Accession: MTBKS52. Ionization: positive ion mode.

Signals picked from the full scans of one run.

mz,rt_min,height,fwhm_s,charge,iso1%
469.117,6.06,7.5e1,3,-,-
631.151,6.06,4.6e1,5,-,-
599.116,6.06,3.2e1,3,-,-
158.003,6.06,2.7e1,6,-,-
470.100,6.06,1.7e1,4,-,-
353.083,6.07,5.1e1,3,-,-
557.165,6.07,3.2e1,4,-,-
659.192,6.08,8.0e1,5,1,54
110.019,6.08,2.1e1,3,-,-
112.015,6.09,2.9e1,15,-,-
493.137,6.10,2.0e1,6,-,-
331.087,6.11,5.9e1,3,-,-
527.148,6.11,4.1e1,6,-,-
671.181,6.12,6.4e1,4,-,-
186.955,6.12,3.8e1,18,-,-
672.193,6.12,2.3e1,3,-,-
761.184,6.13,3.0e1,4,-,-
207.059,6.13,2.0e1,3,-,-
629.131,6.14,7.9e1,4,-,-
331.077,6.14,4.0e1,5,-,-
777.205,6.14,2.0e1,7,-,-
111.017,6.15,5.1e1,8,-,-
393.086,6.15,3.3e1,5,-,-
112.014,6.18,2.7e1,26,-,-
111.019,6.19,5.7e1,4,-,-
115.964,6.21,2.1e1,6,-,-
158.002,6.22,3.3e1,15,-,-
1704.969,6.22,1.6e1,6,-,-
796.265,6.23,1.8e1,6,-,-
823.328,6.24,3.8e1,3,-,-
110.015,6.24,1.7e1,8,-,-
761.214,6.25,1.8e1,6,-,-
141.958,6.26,4.3e1,18,-,-
154.992,6.26,2.2e1,5,-,-
111.983,6.26,2.1e1,8,-,-
509.138,6.31,3.3e1,4,-,-
433.134,6.31,2.9e1,5,-,-
1048.465,6.31,2.8e1,4,-,-
161.131,6.32,8.2e1,3,-,-
422.275,6.32,4.5e1,3,-,-
287.053,6.32,4.3e1,4,-,-
215.163,6.32,3.6e1,3,-,-
481.314,6.33,8.2e1,5,-,-
301.249,6.33,4.5e1,3,-,-
394.237,6.33,4.2e1,4,-,-
408.253,6.33,4.1e1,4,-,-
807.329,6.33,4.1e1,4,-,-
895.261,6.33,2.6e1,4,-,-
257.227,6.33,3.6e1,4,-,-
547.284,6.40,7.8e1,3,-,-
605.286,6.40,1.7e1,4,-,-
874.161,6.41,7.7e1,3,-,-
556.152,6.41,7.6e1,4,-,-
255.210,6.41,4.9e1,4,-,-
1574.481,6.41,4.8e1,3,-,-
281.227,6.41,4.5e1,3,-,-
1540.436,6.41,3.4e1,4,-,-
600.327,6.41,3.3e1,3,-,-
818.174,6.41,3.3e1,4,-,-
810.265,6.42,7.6e1,3,1,39
803.196,6.42,5.4e1,5,-,-
806.198,6.42,4.6e1,5,-,-
177.054,6.42,4.4e1,5,-,-
806.686,6.42,3.9e1,4,2,135
826.277,6.42,2.6e1,2,-,-
417.071,6.42,2.5e1,3,-,-
863.288,6.42,2.0e1,5,-,-
778.216,6.43,6.8e1,5,1,70
128.951,6.45,5.6e1,32,-,-
186.954,6.45,3.4e1,3,-,-
100.505,6.45,1.6e1,9,-,-
729.192,6.47,7.5e1,3,-,-
166.086,6.48,3.4e1,3,-,-
158.002,6.49,2.7e1,5,-,-
111.984,6.49,2.0e1,7,-,-
115.965,6.49,1.6e1,5,-,-
130.008,6.49,1.8e1,13,-,-
846.440,6.55,1.6e1,4,-,-
113.964,6.56,6.3e1,61,-,-
186.958,6.56,4.1e1,4,-,-
130.970,6.60,5.1e1,6,-,-
102.010,6.60,1.7e1,8,-,-
301.253,6.61,2.9e1,5,-,-
315.227,6.62,6.6e1,4,1,26
271.204,6.62,3.1e1,4,-,-
801.277,6.62,3.0e1,2,-,-
549.300,6.63,7.7e1,5,-,-
567.301,6.63,3.2e1,5,1,41
154.989,6.63,1.8e1,8,-,-
158.001,6.64,3.1e1,10,-,-
531.291,6.64,1.7e1,6,-,-
169.979,6.66,1.8e1,9,-,-
115.967,6.68,1.6e1,7,-,-
110.016,6.69,2.1e1,12,-,-
102.015,6.70,1.7e1,5,-,-
141.960,6.75,4.9e1,38,-,-
557.158,6.75,3.6e1,5,-,-
803.229,6.75,2.6e1,4,-,-
111.982,6.78,2.3e1,9,-,-
186.954,6.81,3.9e1,14,-,-
